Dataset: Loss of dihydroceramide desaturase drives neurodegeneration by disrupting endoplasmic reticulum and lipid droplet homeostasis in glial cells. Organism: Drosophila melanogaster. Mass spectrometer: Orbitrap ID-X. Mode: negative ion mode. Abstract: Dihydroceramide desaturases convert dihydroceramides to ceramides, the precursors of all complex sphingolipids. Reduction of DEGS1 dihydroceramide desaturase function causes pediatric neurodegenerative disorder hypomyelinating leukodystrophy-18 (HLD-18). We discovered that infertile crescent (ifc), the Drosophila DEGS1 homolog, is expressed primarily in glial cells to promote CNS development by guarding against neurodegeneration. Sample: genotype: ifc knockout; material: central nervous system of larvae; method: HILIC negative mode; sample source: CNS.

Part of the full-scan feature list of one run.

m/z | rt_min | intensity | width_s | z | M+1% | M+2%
99.926 | 0.31 | 7.8e3 | 49 | - | - | -
91.029 | 0.31 | 7.7e3 | 6 | 1 | 13 | -
234.924 | 0.31 | 5.2e3 | 11 | - | - | -
168.050 | 0.31 | 4.5e3 | 28 | - | - | -
272.884 | 0.31 | 4.1e3 | 34 | - | - | -
164.071 | 0.31 | 3.5e3 | 9 | - | - | -
139.051 | 0.31 | 3.4e3 | 11 | - | - | -
81.046 | 0.31 | 2.6e3 | 19 | - | - | -
185.082 | 0.31 | 2.4e3 | 21 | - | - | -
161.047 | 0.31 | 1.9e3 | 24 | - | - | -
162.067 | 0.31 | 1.8e3 | 13 | - | - | -
93.009 | 0.34 | 2.1e4 | 15 | - | - | -
194.906 | 0.34 | 2.0e4 | 34 | - | - | -
135.943 | 0.34 | 8.1e3 | 13 | - | - | -
172.958 | 0.34 | 6.1e3 | 13 | - | - | -
117.929 | 0.34 | 4.8e3 | 30 | - | - | -
109.041 | 0.34 | 4.5e3 | 11 | - | - | -
111.056 | 0.34 | 3.9e3 | 30 | - | - | -
102.020 | 0.34 | 3.7e3 | 17 | - | - | -
130.051 | 0.34 | 3.5e3 | 26 | - | - | -
125.900 | 0.34 | 3.4e3 | 13 | - | - | -
100.040 | 0.34 | 3.0e3 | 11 | - | - | -
135.056 | 0.34 | 2.3e3 | 13 | - | - | -
133.052 | 0.34 | 1.9e3 | 15 | - | - | -
120.020 | 0.34 | 1.8e3 | 17 | - | - | -
104.035 | 0.34 | 1.8e3 | 32 | - | - | -
137.940 | 0.37 | 2.2e4 | 15 | - | - | -
117.019 | 0.37 | 5.4e3 | 24 | - | - | -
129.056 | 0.37 | 4.7e3 | 9 | - | - | -
148.040 | 0.37 | 4.1e3 | 17 | - | - | -
142.051 | 0.37 | 3.7e3 | 15 | - | - | -
154.026 | 0.37 | 3.6e3 | 19 | - | - | -
85.004 | 0.37 | 3.4e3 | 15 | - | - | -
187.098 | 0.37 | 3.2e3 | 26 | - | - | -
114.934 | 0.37 | 2.8e3 | 34 | - | - | -
96.985 | 0.37 | 2.8e3 | 23 | - | - | -
86.025 | 0.37 | 2.2e3 | 15 | - | - | -
118.030 | 0.37 | 2.1e3 | 34 | - | - | -
165.030 | 0.37 | 2.0e3 | 19 | - | - | -
94.005 | 0.37 | 2.0e3 | 13 | - | - | -
